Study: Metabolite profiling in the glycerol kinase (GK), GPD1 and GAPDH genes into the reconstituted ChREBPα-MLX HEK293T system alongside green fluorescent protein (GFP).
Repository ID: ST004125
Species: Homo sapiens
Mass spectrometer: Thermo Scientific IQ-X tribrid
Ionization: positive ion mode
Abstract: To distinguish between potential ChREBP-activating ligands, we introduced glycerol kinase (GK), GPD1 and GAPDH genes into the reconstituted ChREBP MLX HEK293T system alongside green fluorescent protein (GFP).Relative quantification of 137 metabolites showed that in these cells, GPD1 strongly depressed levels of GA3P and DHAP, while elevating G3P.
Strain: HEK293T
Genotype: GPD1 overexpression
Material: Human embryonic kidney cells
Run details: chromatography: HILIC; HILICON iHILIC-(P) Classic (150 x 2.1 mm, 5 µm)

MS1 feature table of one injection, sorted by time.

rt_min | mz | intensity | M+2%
8.11 | 112.051 | 9.3e4 | -
8.11 | 106.086 | 5.2e4 | -
8.13 | 353.021 | 6.2e5 | -
8.13 | 210.977 | 2.8e5 | -
8.13 | 250.998 | 2.6e5 | -
8.13 | 195.003 | 2.1e5 | -
8.13 | 190.048 | 2.0e5 | -
8.13 | 327.024 | 1.4e5 | -
8.13 | 352.024 | 1.4e5 | -
8.13 | 252.108 | 1.2e5 | -
8.13 | 155.010 | 1.0e5 | -
8.13 | 416.054 | 7.9e4 | -
8.13 | 412.042 | 4.0e4 | -
8.16 | 231.098 | 6.5e5 | -
8.16 | 470.144 | 6.4e5 | -
8.16 | 255.065 | 2.5e5 | -
8.16 | 235.093 | 1.2e5 | -
8.16 | 442.051 | 1.1e5 | -
8.16 | 258.984 | 8.9e4 | -
8.16 | 276.995 | 7.7e4 | -
8.16 | 102.128 | 7.6e4 | -
8.16 | 351.042 | 6.6e4 | -
8.18 | 88.112 | 5.0e5 | -
8.18 | 199.017 | 1.4e5 | -
8.18 | 451.096 | 1.1e5 | -
8.18 | 497.057 | 8.2e4 | -
8.18 | 263.050 | 8.2e4 | -
8.18 | 164.092 | 6.2e4 | -
8.18 | 302.064 | 5.8e4 | -
8.18 | 508.171 | 3.4e4 | -
8.21 | 325.044 | 1.9e5 | -
8.21 | 113.071 | 1.2e5 | -
8.21 | 560.079 | 1.1e5 | -
8.21 | 490.226 | 1.0e5 | -
8.21 | 291.119 | 8.8e4 | -
8.21 | 115.087 | 6.0e4 | -
8.21 | 296.117 | 4.6e4 | -
8.21 | 218.114 | 4.5e4 | -
8.23 | 276.119 | 4.1e5 | -
8.23 | 205.082 | 3.6e5 | -
